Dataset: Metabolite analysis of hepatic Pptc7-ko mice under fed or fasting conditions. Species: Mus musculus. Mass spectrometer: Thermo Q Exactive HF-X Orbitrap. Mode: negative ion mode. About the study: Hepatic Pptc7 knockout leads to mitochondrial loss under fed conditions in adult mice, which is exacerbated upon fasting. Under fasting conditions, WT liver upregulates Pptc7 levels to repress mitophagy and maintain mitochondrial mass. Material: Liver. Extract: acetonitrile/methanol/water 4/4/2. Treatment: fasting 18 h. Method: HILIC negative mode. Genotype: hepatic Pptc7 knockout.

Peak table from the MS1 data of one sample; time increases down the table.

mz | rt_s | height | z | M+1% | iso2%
85.0033 | 3 | 1.9e6 | - | - | -
157.0050 | 3 | 7.0e5 | - | - | -
116.0244 | 3 | 1.4e6 | - | - | -
116.9334 | 3 | 9.7e5 | - | - | -
135.9700 | 4 | 2.2e6 | - | - | -
134.0462 | 5 | 1.7e6 | - | - | -
91.0290 | 5 | 8.5e5 | - | - | -
93.0084 | 5 | 1.3e6 | - | - | -
116.0243 | 7 | 1.3e6 | - | - | -
116.9714 | 9 | 7.6e5 | - | - | -
91.0290 | 9 | 7.7e5 | - | - | -
248.9729 | 10 | 1.2e6 | - | - | -
231.9431 | 10 | 6.9e5 | - | - | -
374.8941 | 10 | 4.9e6 | 1 | 24 | -
315.9268 | 11 | 1.3e6 | - | - | -
316.9235 | 12 | 8.0e5 | - | - | -
135.9700 | 12 | 2.2e6 | - | - | -
119.9459 | 12 | 1.1e6 | - | - | -
84.9501 | 14 | 2.6e6 | - | - | -
156.0042 | 14 | 1.2e6 | - | - | -
156.0004 | 14 | 2.7e6 | - | - | -
93.0084 | 15 | 1.3e6 | - | - | -
85.0033 | 16 | 2.2e6 | - | - | -
91.0291 | 16 | 8.5e5 | - | - | -
223.0195 | 16 | 2.8e6 | - | - | -
119.9459 | 16 | 1.2e6 | - | - | -
146.8495 | 16 | 8.5e5 | - | - | -
140.9073 | 16 | 8.2e5 | - | - | -
232.6939 | 16 | 6.3e5 | - | - | -
159.9644 | 18 | 7.2e5 | - | - | -
146.9075 | 18 | 6.1e5 | - | - | -
142.0193 | 18 | 2.5e6 | - | - | -
116.9714 | 19 | 7.5e5 | - | - | -
114.9352 | 21 | 2.1e6 | - | - | -
384.1813 | 22 | 1.8e6 | 1 | 24 | -
91.0291 | 22 | 8.6e5 | - | - | -
486.1913 | 22 | 8.0e5 | - | - | -
94.9796 | 23 | 3.2e6 | - | - | -
124.0006 | 23 | 3.1e6 | - | - | -
116.0244 | 23 | 1.4e6 | - | - | -
244.9077 | 23 | 1.1e6 | - | - | -
246.9048 | 23 | 1.0e6 | - | - | -
481.0343 | 23 | 9.8e5 | - | - | -
85.9985 | 23 | 7.5e5 | - | - | -
417.0220 | 24 | 1.1e6 | - | - | -
91.0291 | 24 | 9.1e5 | - | - | -
353.0095 | 25 | 8.3e5 | - | - | -
98.9480 | 25 | 6.5e5 | - | - | -
495.2785 | 25 | 3.7e6 | 1 | 29 | -
328.0711 | 25 | 1.7e6 | - | - | -
287.9940 | 25 | 9.0e5 | - | - | -
551.3048 | 26 | 2.8e6 | - | - | -
135.9700 | 26 | 2.3e6 | - | - | -
365.2360 | 26 | 2.0e6 | - | - | -
509.2570 | 26 | 1.7e6 | - | - | -
491.2471 | 26 | 7.1e5 | - | - | -
288.9971 | 26 | 6.4e5 | - | - | -
464.6513 | 26 | 4.9e6 | - | - | -
465.9466 | 26 | 3.7e6 | - | - | -
550.2818 | 26 | 2.9e6 | - | - | -
312.0942 | 26 | 2.7e6 | - | - | -
491.3195 | 26 | 2.7e6 | - | - | -
244.8968 | 26 | 2.6e6 | - | - | -
320.0087 | 26 | 2.1e6 | - | - | -
279.1629 | 26 | 1.5e6 | - | - | -
409.2621 | 26 | 1.3e6 | - | - | -
378.1563 | 26 | 1.0e6 | - | - | -
350.1250 | 27 | 4.1e6 | - | - | -
461.2730 | 27 | 3.5e6 | - | - | -
347.1506 | 27 | 2.7e6 | - | - | -
265.4242 | 27 | 2.3e6 | - | - | -
96.9590 | 27 | 1.8e6 | - | - | -
335.1895 | 27 | 1.2e6 | - | - | -
464.2687 | 27 | 1.1e6 | - | - | -
512.3418 | 27 | 4.4e6 | - | - | -
421.2026 | 27 | 3.8e6 | - | - | -
536.3417 | 27 | 3.2e6 | - | - | -
675.5203 | 27 | 2.3e6 | - | - | -
437.2574 | 27 | 2.1e6 | - | - | -
677.5347 | 27 | 1.8e6 | - | - | -
723.5199 | 27 | 1.7e6 | - | - | -
651.5204 | 27 | 1.5e6 | - | - | -
335.0590 | 27 | 1.3e6 | - | - | -
197.9625 | 27 | 9.6e5 | - | - | -
167.9309 | 27 | 9.3e5 | - | - | -
215.0377 | 27 | 9.0e5 | - | - | -
725.5367 | 27 | 8.5e5 | - | - | -
435.2041 | 27 | 8.0e5 | - | - | -
491.2835 | 27 | 5.5e5 | - | - | -
469.2838 | 28 | 3.5e6 | - | - | -
395.1894 | 28 | 3.4e6 | - | - | -
458.2945 | 28 | 3.4e6 | - | - | -
521.2648 | 28 | 2.7e6 | 1 | 36 | -
446.2579 | 28 | 9.9e5 | - | - | -
493.2998 | 28 | 9.1e5 | - | - | -
430.2631 | 28 | 4.2e6 | - | - | -
479.2829 | 28 | 3.8e6 | 1 | 27 | -
337.1844 | 28 | 2.9e6 | - | - | -
572.4351 | 28 | 2.9e6 | 1 | 45 | -
506.2905 | 28 | 2.7e6 | - | - | -
